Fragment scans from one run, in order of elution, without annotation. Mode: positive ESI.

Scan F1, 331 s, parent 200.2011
200.2024	1000,
111.1150	72,
124.9908	72

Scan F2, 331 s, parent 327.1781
327.1768	1000,
119.0872	139,
95.0856	111,
325.2032	99,
181.0318	97,
113.0982	81,
165.0529	79,
105.0699	74,
190.1531	74,
98.0638	72,
116.0589	65,
280.2721	65,
149.1302	62,
135.1180	60,
185.0276	60,
268.0773	60,
224.0172	55,
121.0989	51

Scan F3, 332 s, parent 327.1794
327.1789	1000,
149.1344	207,
325.1614	153,
91.0539	113,
172.9493	91,
325.1901	89,
297.2322	82,
271.1441	76,
199.0415	71,
151.0240	69,
121.0956	67,
308.1971	60,
133.0996	56,
119.0829	51,
223.1953	51,
267.1982	51,
265.1689	49,
79.0564	47

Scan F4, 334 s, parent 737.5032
737.5070	1000,
297.1836	120,
735.3088	105,
734.3837	81,
735.3657	70,
734.4680	69,
387.1424	63,
188.1044	58,
296.1989	58,
491.2645	58,
178.1282	56,
658.3087	56,
735.4300	55,
245.2188	54,
137.0589	51,
255.1746	48,
147.1235	47,
199.1129	46

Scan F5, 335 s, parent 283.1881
98.9817	1000,
253.2427	612,
254.2512	571,
159.0490	551,
81.0681	510,
119.0867	510,
126.0598	510,
239.1456	510,
184.2070	469,
162.0385	449,
281.1197	449,
107.0873	388

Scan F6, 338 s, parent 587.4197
199.1692	1000,
569.3897	160,
587.4188	140,
200.1728	124,
133.0852	52,
570.3925	45,
89.0600	39,
177.1115	20

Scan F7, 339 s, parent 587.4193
199.1691	1000,
569.3893	230,
587.4193	209,
200.1726	129,
570.3920	66,
133.0861	53,
89.0593	45,
177.1129	24

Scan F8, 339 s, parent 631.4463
199.1692	1000,
631.4455	149,
200.1725	137,
613.4154	107,
133.0857	60,
89.0598	50,
614.4178	39

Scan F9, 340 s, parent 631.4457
199.1694	1000,
631.4473	147,
200.1724	144,
613.4164	127,
133.0855	61,
89.0594	43,
614.4167	35,
177.1129	24

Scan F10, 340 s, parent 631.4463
199.1696	1000,
631.4454	280,
613.4167	201,
200.1725	122,
133.0851	65,
614.4192	65,
89.0601	59,
177.1112	29

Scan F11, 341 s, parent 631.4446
199.1694	1000,
631.4459	175,
613.4180	117,
200.1732	106,
133.0856	56,
614.4189	38,
89.0604	35,
177.1122	27

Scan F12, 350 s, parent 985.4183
985.4255	1000,
983.4399	495,
924.4241	148,
801.3804	143,
981.4128	138,
981.4567	133,
168.0905	128,
423.3637	126,
925.3999	121,
363.2284	118,
804.3942	118,
926.4348	118,
561.3143	101,
728.1674	101,
249.1687	99,
745.3927	96,
531.2190	91,
963.5786	91

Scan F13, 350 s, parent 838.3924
836.6235	1000,
835.4540	900,
779.3782	811,
777.3489	789,
838.3849	689,
738.5093	644,
657.3374	633,
781.3782	544,
539.2976	522,
200.1749	478,
671.3776	478,
134.0709	444,
228.2079	433,
661.0402	433,
759.3730	433,
835.5589	433,
836.4279	433,
221.1365	422

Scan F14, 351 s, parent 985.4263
985.4263	1000,
983.4473	398,
925.4249	173,
981.4500	148,
743.3611	120,
683.3184	111,
483.2747	102,
629.3761	100,
865.3970	100,
195.1145	96,
364.2355	94,
206.1156	92,
498.3162	90,
983.3885	90,
805.3699	89,
874.4397	81,
363.2363	78,
503.2698	78

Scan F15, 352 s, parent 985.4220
985.4278	1000,
983.4456	562,
925.4081	182,
371.1626	132,
983.3798	124,
683.3409	122,
161.0967	109,
304.2120	109,
981.4803	101,
926.4102	99,
982.4243	97,
924.4385	95,
303.1938	91,
981.4244	85,
261.1658	83,
626.3149	83,
794.7315	83,
685.3644	81

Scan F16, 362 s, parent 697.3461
695.3587	1000,
697.3422	985,
637.3199	204,
575.3242	174,
455.2709	164,
457.2466	151,
577.2937	131,
635.3383	117,
694.4386	117,
635.3174	111,
636.3589	110,
89.0605	108,
135.1214	97,
517.2772	91,
133.0880	90,
395.2563	88,
101.0616	79,
149.0902	79

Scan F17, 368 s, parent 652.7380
133.0855	1000,
89.0593	933,
652.7350	850,
650.7537	588,
651.0829	525,
407.2086	522,
177.1112	443,
645.0721	313,
144.0769	288,
85.1021	282,
199.1668	278,
221.1376	278,
451.2325	267,
646.7271	221,
188.1041	219,
254.1433	217,
647.0604	208,
247.2063	185

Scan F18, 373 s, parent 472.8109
227.2004	1000,
228.2028	177,
133.0870	128,
89.0586	83,
183.1727	57,
177.1126	41,
85.1008	23,
464.3059	22,
166.0896	21,
80.0554	20,
95.0860	20

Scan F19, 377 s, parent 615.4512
227.2008	1000,
615.4518	202,
597.4213	183,
228.2042	145,
598.4254	62,
133.0859	61,
89.0599	46,
177.1128	31

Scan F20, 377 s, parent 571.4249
227.2009	1000,
553.3956	162,
228.2043	147,
571.4260	102,
554.3982	53,
133.0860	42,
89.0599	40

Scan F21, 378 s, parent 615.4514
227.2007	1000,
615.4508	209,
597.4216	197,
228.2041	165,
598.4243	66,
133.0858	55,
89.0600	47,
177.1118	31

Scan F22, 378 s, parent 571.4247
227.2009	1000,
553.3954	172,
228.2041	157,
571.4246	113,
554.3974	49,
133.0860	43,
89.0599	38

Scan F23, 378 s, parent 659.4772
227.2009	1000,
659.4777	171,
228.2042	162,
641.4492	105,
133.0856	61,
89.0595	50,
642.4526	42,
177.1122	28

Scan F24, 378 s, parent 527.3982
227.2006	1000,
509.3694	163,
228.2044	162,
527.3981	51,
510.3717	48,
133.0856	40,
89.0598	28,
177.1121	22

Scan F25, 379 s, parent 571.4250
227.2008	1000,
553.3953	152,
228.2041	148,
571.4253	91,
554.3972	48,
133.0860	42,
89.0601	35,
177.1120	22

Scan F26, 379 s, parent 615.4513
227.2008	1000,
228.2041	152,
615.4513	150,
597.4207	137,
133.0856	54,
89.0598	43,
598.4231	40

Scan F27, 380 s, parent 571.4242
227.2008	1000,
553.3947	143,
228.2040	137,
571.4247	81,
554.3985	47,
89.0600	42,
133.0857	42

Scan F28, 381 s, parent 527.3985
227.2005	1000,
509.3692	176,
228.2041	150,
527.3978	58,
510.3729	52,
133.0860	30,
89.0598	28

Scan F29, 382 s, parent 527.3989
227.2006	1000,
509.3681	171,
228.2039	163,
527.3984	65,
510.3717	49,
133.0860	32,
89.0599	30

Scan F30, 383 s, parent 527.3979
227.2006	1000,
509.3679	191,
228.2043	146,
527.3972	60,
510.3711	47,
133.0862	44,
89.0597	26,
177.1114	22

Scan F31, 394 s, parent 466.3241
463.3014	1000,
294.3165	670,
464.3113	568,
205.1936	557,
407.2382	406,
227.2000	378,
121.1021	338,
295.3181	324,
405.2575	287,
347.2261	273,
117.0880	205,
408.2468	182,
312.3228	165,
248.3132	145,
135.1177	134,
464.3646	125,
345.2421	122,
386.2607	119

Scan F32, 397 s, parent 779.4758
779.4771	1000,
775.5181	128,
777.4884	99,
227.2020	79,
776.5157	78,
777.5402	70,
228.2062	70,
325.2752	66,
604.3601	29,
133.0845	26,
603.3525	23,
723.3843	21,
229.2057	18,
721.3794	17,
247.2062	16,
131.0756	14,
777.3945	14,
775.3365	14

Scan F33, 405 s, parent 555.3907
227.2000	1000,
553.3004	169,
228.2043	160,
255.2313	158,
555.3885	135,
231.2089	42,
133.0833	42,
256.2343	41,
509.3661	38,
89.0604	37,
493.2754	36,
552.8647	29,
210.1194	26,
257.2244	25,
177.1136	23,
123.1202	21,
147.1193	20

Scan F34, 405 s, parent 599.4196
227.2004	1000,
599.4184	186,
228.2040	162,
255.2304	52,
581.3818	25,
553.3868	22

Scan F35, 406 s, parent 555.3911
227.2004	1000,
228.2046	136,
555.3883	135,
255.2329	122,
553.2951	57,
133.0849	32,
509.3679	32,
553.3398	31,
89.0590	27,
552.8608	21,
510.3787	20

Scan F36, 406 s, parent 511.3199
511.3169	1000,
255.2335	884,
227.2004	552,
256.2354	346,
228.2032	115,
133.0864	106,
89.0576	101,
177.1107	80,
508.2944	48,
211.2034	47,
210.1197	46,
232.1259	46,
509.3316	46,
124.0834	43,
166.0888	42,
85.1011	38,
331.2625	38,
333.1904	37

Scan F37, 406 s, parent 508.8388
255.2319	1000,
227.2003	519,
256.2329	134,
507.2968	93,
133.0875	79,
89.0593	62,
211.2041	53,
228.2094	48,
232.1325	37,
257.2415	36,
500.3278	36,
506.3130	35,
199.1317	32,
508.8352	32,
500.8282	32,
109.0996	26,
113.0581	25,
177.1099	25

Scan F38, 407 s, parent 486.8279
255.2315	1000,
485.2702	236,
256.2344	171,
89.0582	122,
485.3073	108,
133.0847	97,
211.2057	51,
155.0988	50,
177.1112	48,
413.2527	45,
478.3187	45,
486.8238	43,
85.1028	40,
377.2165	40,
95.0852	34,
254.1436	33,
233.2345	33,
210.1145	31

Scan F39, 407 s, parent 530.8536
255.2309	1000,
529.2987	616,
256.2347	214,
530.8546	140,
89.0600	113,
457.2819	109,
522.3454	90,
232.1322	79,
133.0818	73,
177.1133	59,
166.0933	57,
85.0995	46,
458.2833	43,
276.1583	42,
211.2081	36,
377.2126	34,
210.1189	29,
222.1375	29

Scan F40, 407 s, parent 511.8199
227.2007	1000,
255.2319	627,
511.8190	354,
228.2013	143,
256.2354	100,
133.0868	92,
177.1128	51,
465.3371	48,
229.2047	46,
89.0595	40,
509.3409	38,
211.2050	33,
109.1016	21

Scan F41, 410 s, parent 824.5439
824.5433	1000,
256.2358	33,
255.2313	33,
820.5978	28,
595.3273	20,
821.5904	13

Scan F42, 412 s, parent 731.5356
255.2322	1000,
731.5342	354,
256.2355	168,
713.5045	113,
133.0859	57,
714.5084	51,
89.0599	50,
177.1124	26

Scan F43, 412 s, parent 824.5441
824.5431	1000,
256.2349	47,
255.2325	36,
820.5895	31,
595.3308	27,
821.5978	14

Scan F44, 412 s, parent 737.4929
735.4874	1000,
737.4932	103

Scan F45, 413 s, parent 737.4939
735.4872	1000,
737.4929	108

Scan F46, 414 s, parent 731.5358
255.2318	1000,
731.5343	212,
256.2351	175,
713.5052	69,
133.0856	60,
89.0596	59,
714.5078	27,
177.1115	21,
257.2387	21

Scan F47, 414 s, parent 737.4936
735.4873	1000,
737.4949	100

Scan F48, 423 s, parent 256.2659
256.2635	1000,
252.9877	58,
95.0890	55,
116.1065	50,
105.0418	41,
127.1157	38,
240.0900	35,
140.0712	27

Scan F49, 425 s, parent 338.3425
111.0787	1000,
171.1395	727,
111.1182	682,
226.2199	614,
251.2326	568,
123.1033	477,
319.2256	455,
170.1543	409,
213.1105	409,
321.2371	386

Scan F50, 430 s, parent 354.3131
331.3004	1000,
354.3173	547,
332.3022	402,
338.3382	252,
313.2867	160,
333.3025	125,
103.0572	107,
331.2248	107,
77.0001	102,
112.1452	97,
169.0693	97,
108.0765	86,
107.0557	84,
131.0782	84,
108.0525	81,
84.0864	74,
167.1412	74,
237.1405	71

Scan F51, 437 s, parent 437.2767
98.9839	1000,
377.2665	374,
435.3041	140,
239.1641	121,
117.0903	113,
161.1336	86,
317.2419	86,
99.1084	74,
228.1967	74,
378.3161	74,
403.3436	74,
88.0481	69,
107.0891	69,
409.0797	69,
378.1819	67,
187.1511	59,
317.2132	59,
211.1848	57

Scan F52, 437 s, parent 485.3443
485.3463	1000,
223.1715	116,
178.0947	103,
177.1102	93,
191.1782	85,
210.9971	79,
83.0847	77,
87.0422	74,
257.1011	71,
201.1403	69,
179.1080	66,
365.2637	66,
439.8464	61,
85.1009	58,
161.1228	58,
422.1721	58,
121.0987	56,
469.3195	56

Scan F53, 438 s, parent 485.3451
485.3429	1000,
483.3255	153,
81.0758	117,
163.0761	111,
173.0805	111,
435.2621	111,
303.2022	108,
117.0927	93,
365.2006	93,
482.3084	90,
287.1518	87,
98.1045	84,
274.8642	84,
275.1131	81,
456.2805	75,
225.0345	72,
235.1746	72,
225.2175	66

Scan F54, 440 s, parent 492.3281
283.2634	1000,
171.1378	223,
284.2662	192,
89.0603	143,
133.0854	91,
177.1147	65,
172.1401	39,
210.1141	38,
490.4000	38,
239.2389	34,
221.1364	33,
219.2124	29,
492.3285	28,
182.0621	26,
285.2629	25,
309.1951	24,
283.1706	21,
188.1016	20

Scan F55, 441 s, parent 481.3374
283.2618	1000,
479.3346	495,
284.2671	202,
133.0856	133,
177.1089	122,
89.0604	114,
269.2504	59,
265.1593	56,
283.1803	55,
221.1375	53,
134.0900	36,
155.0949	35,
87.0468	33,
285.2700	29,
175.0894	29,
176.1056	26,
90.0626	25,
270.2607	23

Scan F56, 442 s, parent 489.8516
283.2622	1000,
284.2662	244,
171.1364	89,
488.3019	89,
89.0600	65,
133.0860	46,
177.1124	43,
109.1035	38,
103.0373	30,
135.1159	27,
188.1043	27,
239.2344	27,
123.1196	25,
210.1183	25,
255.2393	24,
221.1351	22,
227.1935	22,
199.1322	22

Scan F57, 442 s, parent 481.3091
481.3070	1000,
283.2631	759,
133.0873	154,
284.2668	137,
89.0592	124,
177.1119	78,
479.3340	77,
155.0982	50,
239.2350	49,
221.1403	32,
175.0943	24,
87.0435	21,
134.0920	19,
478.8212	17,
123.1154	16,
102.0671	15

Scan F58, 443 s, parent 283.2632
283.2653	1000,
95.0875	93,
99.0818	78,
191.1824	62,
121.0795	55,
140.1519	50,
149.1364	50,
237.1878	47

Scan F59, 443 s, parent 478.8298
283.2630	1000,
284.2669	146,
89.0578	122,
133.0863	112,
177.1140	58,
470.3122	46,
239.2341	42,
470.8305	34,
221.1414	31,
254.1455	24,
80.0552	22,
240.2446	21

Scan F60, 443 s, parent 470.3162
283.2634	1000,
284.2684	112,
470.3143	92,
89.0590	72,
133.0857	66,
239.2399	55,
85.1010	48,
166.0922	42,
109.1005	39,
210.1142	27,
285.2733	27,
177.1146	24,
467.5383	24,
377.2196	24,
81.0702	24,
144.0815	23,
437.2372	21

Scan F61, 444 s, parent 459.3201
283.2632	1000,
133.0853	346,
89.0595	263,
177.1132	167,
284.2648	117,
457.3461	117,
239.2383	68,
221.1388	52,
199.1251	47,
307.2611	41,
265.1610	37,
285.2701	35,
155.1011	33,
109.1006	24,
222.1488	22,
95.0848	21

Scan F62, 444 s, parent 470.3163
283.2645	1000,
284.2651	187,
89.0597	117,
470.3118	79,
133.0849	74,
239.2386	54,
85.1026	42,
377.2107	37,
87.0467	32,
127.8921	32,
467.3041	32,
95.0886	31,
177.1112	28,
415.3368	27,
199.1673	26,
329.2470	26,
415.2498	23,
423.2865	22

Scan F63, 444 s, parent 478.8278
283.2638	1000,
284.2681	125,
89.0593	117,
133.0857	109,
255.2353	66,
171.1346	36,
256.2309	34,
166.0947	32,
199.1636	32,
81.0699	27,
210.1184	25,
478.8286	25,
239.2340	22,
83.0874	22,
95.0889	22,
351.2017	21,
177.1104	20,
265.1744	20

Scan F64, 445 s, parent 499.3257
499.3241	1000,
283.2632	402,
492.3330	67,
284.2686	62,
89.0583	59,
497.3507	56,
239.2342	48,
81.0701	41,
227.2002	30,
496.8186	28,
199.1775	23,
210.1139	22,
171.1340	19,
243.1542	17,
381.2972	16,
219.2120	15,
289.1677	14,
495.2081	14

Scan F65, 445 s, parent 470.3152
283.2641	1000,
284.2662	269,
89.0605	104,
239.2338	78,
133.0828	49,
322.3089	49,
144.0695	45,
167.0989	41,
166.0932	37,
377.2104	37,
251.8465	35,
353.2184	34,
455.2774	33,
442.2939	33,
221.1146	31,
410.2675	30,
222.1356	28,
463.2593	28

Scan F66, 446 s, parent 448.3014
283.2619	1000,
284.2632	151,
85.1007	126,
255.2381	120,
183.1772	108,
98.9877	95,
239.2402	95,
256.2345	77,
232.1257	72,
347.3015	72,
421.2523	68,
215.0641	62,
97.0998	58,
133.0840	58,
171.1411	58,
199.1656	58,
284.2916	58,
209.1793	56

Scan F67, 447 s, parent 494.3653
255.2310	1000,
283.2671	582,
256.2373	273,
309.2780	253,
494.3697	170,
89.0593	142,
177.1107	103,
310.2842	100,
221.1432	89,
133.0828	86,
187.1100	79,
492.3362	70,
213.1603	59,
163.1507	58,
185.0933	58,
155.0968	56,
351.1992	56,
477.3329	56

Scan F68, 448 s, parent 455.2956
455.2983	1000,
283.2644	206,
167.1110	132,
155.0982	129,
98.9890	108,
272.7235	98,
377.1245	98,
177.1612	83,
179.1825	83,
177.1018	74,
81.0670	68,
155.0113	55,
265.1678	55,
333.2859	55,
413.2067	55,
143.9219	49

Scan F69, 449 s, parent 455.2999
455.2995	1000,
135.1168	166,
251.0603	98,
200.0948	92,
82.9779	89,
81.0354	86,
256.2305	83,
452.5211	74,
215.1830	71,
221.1902	71,
265.1655	68,
179.1350	59,
236.1355	56,
453.3225	50,
435.3553	47

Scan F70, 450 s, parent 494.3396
283.2638	1000,
309.2799	400,
255.2328	215,
284.2644	209,
89.0572	130,
133.0825	123,
310.2840	120,
256.2330	118,
177.1105	82,
243.1547	66,
221.1441	52,
435.3808	45,
265.1661	44,
103.1008	42,
193.1978	41,
219.1161	41,
131.0737	40,
161.1204	39

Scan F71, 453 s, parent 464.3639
283.2636	1000,
284.2678	165,
255.2342	96,
283.2283	83,
326.2383	79,
345.1194	79,
111.1145	77,
409.7668	69,
429.3221	63,
309.2368	58,
161.1298	54,
87.0437	52,
242.1983	52,
173.1278	50,
109.0001	48,
119.0844	48,
291.0905	48,
298.3216	42

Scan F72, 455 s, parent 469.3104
469.3149	1000,
466.2951	33,
408.7477	29,
213.1454	27,
129.0651	26,
351.2005	26,
123.1131	26,
139.1460	26,
155.0138	25,
89.0614	22,
309.2783	22,
239.1164	21,
140.1411	21,
227.1266	21,
253.2104	19,
287.2426	19,
124.1221	18,
231.2027	18

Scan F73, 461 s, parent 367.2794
367.2775	1000,
201.1666	115,
285.9444	104,
87.0441	83,
285.0070	83,
239.1584	78,
365.1065	78,
365.2946	73,
352.2978	68,
133.0880	65,
299.0580	65,
349.3128	65,
163.1142	62,
183.1733	60,
249.0471	60,
209.0331	55

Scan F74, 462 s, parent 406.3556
283.2659	1000,
284.2672	156,
389.3325	107,
285.2660	74,
239.2263	44,
162.1451	41,
177.0012	35,
105.0720	34,
163.1137	34,
139.1148	33,
134.0886	31,
359.2756	31,
90.0625	29,
247.0780	29,
360.3167	28,
348.1617	26,
161.0038	24,
171.1376	21

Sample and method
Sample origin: Homo sapiens
MS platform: maXis impact HD
Sample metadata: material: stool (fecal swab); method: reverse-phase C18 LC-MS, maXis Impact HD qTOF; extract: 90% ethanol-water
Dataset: American Gut Phase 1 - Metabolomics
Keywords: human, stool, fecal, metabolome
